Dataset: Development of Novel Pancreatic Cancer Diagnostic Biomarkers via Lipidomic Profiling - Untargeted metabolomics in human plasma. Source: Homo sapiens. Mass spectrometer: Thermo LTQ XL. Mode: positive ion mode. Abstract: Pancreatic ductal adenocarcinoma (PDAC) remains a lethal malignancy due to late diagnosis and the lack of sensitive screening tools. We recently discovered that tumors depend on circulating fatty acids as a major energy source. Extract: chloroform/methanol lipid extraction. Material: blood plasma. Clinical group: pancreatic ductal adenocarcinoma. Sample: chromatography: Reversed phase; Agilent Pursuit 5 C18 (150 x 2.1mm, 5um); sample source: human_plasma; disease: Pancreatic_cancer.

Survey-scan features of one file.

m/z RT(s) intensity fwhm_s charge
376.340 282 1.3e6 3 -
381.295 282 1.0e6 3 -
312.324 283 2.9e6 3 -
256.262 284 3.9e7 8 1
298.309 284 6.6e5 3 -
284.293 285 4.6e5 3 -
260.192 285 3.3e5 22 -
336.324 288 7.1e5 4 -
311.304 289 5.7e6 4 1
195.035 290 2.7e5 20 -
199.168 291 2.7e5 14 -
185.116 292 1.9e5 5 -
135.101 293 5.1e5 24 -
209.050 293 1.8e5 6 -
230.246 293 3.5e5 13 -
282.277 293 3.2e5 16 -
325.308 294 3.1e5 3 -
796.545 295 3.5e5 5 -
326.340 295 3.1e6 3 1
281.171 296 2.3e5 7 -
280.262 297 2.7e5 2 -
270.278 299 4.8e6 4 1
774.560 300 6.2e5 6 1
298.309 300 5.3e6 4 1
320.291 300 2.7e5 2 -
312.325 302 4.5e5 5 -
352.355 302 2.7e5 2 -
281.171 304 1.9e5 2 -
199.168 304 1.9e5 2 -
338.340 308 1.7e7 5 1
360.322 308 1.2e6 5 -
457.339 308 1.3e6 6 -
323.233 308 1.3e6 4 -
98.983 308 8.4e5 4 -
435.358 309 1.5e7 5 1
424.340 310 5.5e5 8 -
340.355 312 3.4e6 4 1
445.365 315 7.3e5 4 -
284.293 316 3.4e7 6 1
199.168 318 1.8e5 15 -
298.309 319 1.3e6 5 1
366.321 319 2.2e5 2 -
185.116 319 1.7e5 14 -
230.246 320 1.4e5 9 -
466.532 321 4.7e5 23 -
802.591 326 3.4e5 7 1
308.293 330 6.2e5 4 -
244.262 331 2.1e5 27 -
298.309 331 3.9e5 3 -
453.331 334 2.3e5 3 -
431.350 334 2.2e6 5 1
312.325 334 4.2e5 6 -
429.371 335 3.6e6 5 1
469.363 335 3.2e5 4 -
396.418 336 5.5e5 7 -
340.355 338 4.8e5 4 -
157.083 338 2.1e5 27 -
260.192 338 3.3e5 52 -
366.371 339 4.0e5 3 -
326.340 339 3.4e5 3 -
185.116 339 1.7e5 3 -
199.168 340 1.9e5 31 -
675.540 342 9.2e5 5 1
322.309 345 1.5e5 3 -
185.104 346 1.4e5 4 -
701.556 349 1.6e6 6 1
312.325 349 4.6e5 5 -
396.418 350 3.3e5 5 -
391.282 353 1.4e5 5 -
442.351 354 6.6e5 6 -
433.365 354 2.1e5 2 -
429.370 355 7.7e5 6 1
135.101 355 4.6e5 56 -
281.171 355 3.6e5 37 -
209.051 355 3.5e5 49 -
276.215 355 1.5e5 4 -
730.535 357 2.4e5 5 -
195.035 358 3.2e5 54 -
689.556 359 4.5e5 6 1
407.383 359 2.5e5 16 -
756.550 362 2.4e5 4 -
780.550 367 7.1e5 6 1
445.365 370 1.7e5 5 -
424.449 371 4.8e5 4 -
143.045 371 1.1e5 9 -
756.550 372 2.3e5 6 -
782.565 373 1.9e5 5 -
680.476 374 1.8e5 5 -
400.340 375 2.7e5 10 -
663.449 375 1.0e6 6 1
703.571 376 3.1e6 5 1
806.565 381 5.7e5 7 1
729.587 384 2.5e5 5 1
732.549 384 2.1e5 5 1
199.168 385 8.8e4 17 -
782.567 388 8.0e5 6 1
445.365 388 1.3e5 5 -
808.582 393 9.0e4 5 -
758.566 393 1.4e6 9 1
242.283 400 6.2e5 9 -
209.050 402 2.2e5 13 -
379.352 402 1.6e6 7 1
195.035 402 1.9e5 12 -
185.092 403 1.4e5 7 -
429.370 410 5.8e5 10 -
808.583 410 2.6e5 10 -
784.581 411 1.5e6 6 1
792.585 411 2.5e5 3 -
369.349 413 2.2e6 5 1
810.597 413 4.0e5 4 -
742.570 413 1.7e6 4 1
452.480 413 6.6e5 8 -
768.587 415 1.6e6 4 1
772.581 415 2.6e5 2 -
61.064 416 3.4e6 9 -
426.355 416 8.5e5 9 -
258.278 417 2.5e6 22 1
259.189 417 1.3e6 9 1
209.051 419 2.4e5 6 -
731.603 419 4.3e5 6 1
734.566 420 1.3e5 4 -
834.598 421 2.1e5 6 -
760.582 427 9.9e5 8 1
810.596 432 3.7e5 7 1
281.171 435 1.1e5 5 -
786.598 440 7.5e5 11 1
788.604 443 8.5e4 6 -
143.045 449 2.1e5 19 -
258.278 450 2.2e6 9 1
157.083 450 2.4e5 10 -
83.046 450 2.1e5 25 -
149.116 451 1.3e5 7 -
812.614 455 3.5e5 12 1
480.512 462 1.3e6 7 1
391.282 465 1.7e5 9 -
149.116 469 1.7e5 13 -
276.215 469 1.6e5 8 -
272.293 470 1.2e5 3 -
185.092 472 6.1e5 8 -
143.045 472 4.0e5 8 -
157.061 472 1.7e5 4 -
100.998 472 1.7e5 4 -
281.171 473 4.7e5 19 -
115.014 473 2.0e5 6 -
759.634 473 2.9e5 7 -
157.079 473 2.3e5 6 -
83.046 475 2.3e5 36 -
788.613 481 4.0e5 10 1
785.650 484 1.8e5 10 -
811.665 489 3.8e5 10 1
494.527 492 1.9e5 4 -
185.092 498 3.8e5 13 -
612.553 500 2.3e5 6 -
258.278 501 1.3e6 46 -
195.035 502 3.1e5 305 -
157.083 502 2.7e5 22 -
259.281 502 2.3e5 24 -
391.282 502 2.1e5 45 -
149.116 502 1.8e5 28 -
260.192 503 2.9e5 50 -
276.215 503 1.7e5 24 -
773.650 507 1.5e5 4 -
369.349 508 5.0e5 41 -
272.293 516 5.7e5 38 -
157.082 519 3.8e5 27 -
508.543 522 1.8e6 10 1
104.114 528 1.6e5 13 -
466.495 529 1.8e5 5 -
276.215 532 1.7e5 8 -
135.101 533 3.9e5 537 -
149.116 533 1.7e5 9 -
813.682 538 4.2e5 13 -
787.665 538 2.8e5 12 -
157.078 540 2.1e5 3 -
157.061 540 1.8e5 3 -
814.685 541 2.0e5 11 -
157.065 544 1.9e5 3 -
157.061 546 2.2e5 12 -
100.998 548 2.0e5 16 -
115.014 550 2.5e5 21 -
171.098 552 2.2e5 52 -
272.293 553 1.7e5 21 -
463.446 560 1.3e6 12 1
391.282 566 1.9e5 16 -
149.116 566 1.7e5 10 -
104.114 567 1.7e5 8 -
272.293 571 1.3e5 2 -
369.349 573 4.0e5 21 -
157.061 576 2.5e5 14 -
100.998 576 2.3e5 12 -
115.014 579 2.7e5 15 -
801.681 580 2.1e5 7 -
270.314 602 3.3e6 23 1
536.574 602 6.6e5 11 -
286.309 609 1.2e7 26 1
494.563 618 6.8e5 36 -
495.567 621 2.3e5 18 -
815.697 625 2.2e5 5 -
100.998 633 2.1e5 5 -
260.192 635 2.1e5 15 -
260.192 644 2.1e5 19 -
157.061 652 2.5e5 47 -
100.998 667 2.3e5 41 -
171.098 677 2.4e5 83 -
157.061 681 2.1e5 3 -
369.349 684 6.2e5 20 -
209.051 691 8.2e5 490 -
157.061 692 2.3e5 7 -
367.334 704 4.7e5 19 -
260.192 710 2.6e5 87 -
522.558 717 3.2e5 10 -
258.278 719 1.2e6 100 -
157.061 719 2.6e5 39 -
100.998 725 2.5e5 22 -
171.098 725 2.3e5 28 -
157.061 741 2.1e5 5 -
295.225 741 1.8e5 5 -
171.098 750 2.0e5 3 -
369.349 753 1.0e6 39 -
367.334 756 2.1e6 18 1
370.353 756 3.0e5 33 -
279.230 758 2.9e5 13 -
687.566 760 2.9e5 13 -
260.192 777 2.6e5 19 -
690.616 782 2.2e5 10 -
695.571 787 2.1e5 18 -
195.035 794 2.0e5 6 -
287.312 808 3.1e5 80 -
685.550 827 4.0e5 18 -
369.350 831 3.9e5 40 -
663.569 831 3.4e5 12 -
295.225 831 3.0e5 9 -
645.555 841 2.6e5 9 -
171.098 846 3.5e5 274 -
90.976 846 3.6e5 110 -
410.470 849 2.5e5 16 -
533.524 852 8.5e5 14 1
550.590 852 3.0e5 9 -
353.264 864 2.0e5 10 -
260.192 873 2.1e5 10 -
281.171 877 1.7e6 435 -
666.616 882 2.7e5 64 -
282.174 882 2.6e5 34 -
671.571 884 3.9e5 73 -
260.192 886 2.2e5 53 -
369.350 916 5.5e5 51 -
260.192 939 2.3e5 12 -
282.174 939 2.1e5 36 -
353.264 948 2.0e5 4 -
260.192 958 2.2e5 8 -
309.202 993 2.0e5 21 -
282.174 1008 2.6e5 64 -
522.594 1011 3.6e5 43 -
115.014 1023 4.6e5 285 -
185.092 1026 1.3e6 280 -
100.998 1026 3.4e5 277 -
157.061 1026 3.9e5 274 -
143.045 1029 9.1e5 281 -
438.501 1030 4.4e5 27 -
171.098 1037 2.2e5 4 -
195.035 1038 5.8e5 18 -
121.121 1051 2.0e7 19 -
226.950 1053 4.0e6 15 -
158.963 1053 3.4e6 14 -
294.937 1053 8.7e5 15 -
83.046 1054 4.9e6 14 -
90.976 1054 3.2e6 14 -
157.082 1054 1.0e6 153 -
362.925 1054 6.8e5 15 -
220.933 1061 5.3e5 4 -
135.101 1064 7.1e5 16 -
191.022 1067 3.0e6 8 -
274.974 1067 1.4e6 6 -
163.027 1067 8.3e5 4 -
205.074 1067 1.8e7 7 1
145.016 1067 1.5e7 7 -
129.039 1067 2.3e6 6 -
161.065 1067 1.7e6 6 -
177.042 1067 1.7e6 8 -
189.096 1067 9.8e6 6 1
258.997 1067 8.7e5 2 -
221.046 1073 3.8e5 3 -
199.168 1080 3.0e5 5 -
121.121 1092 4.5e7 38 -
121.121 1098 3.9e7 15 -
152.946 1102 3.0e5 3 -
121.121 1113 3.1e7 15 -
152.946 1114 3.4e5 20 -
121.121 1144 3.4e7 35 -
171.098 1162 3.3e5 17 -
121.121 1168 3.1e7 13 -
121.121 1170 3.2e7 8 -
152.946 1173 3.1e5 8 -
152.946 1195 3.3e5 6 -
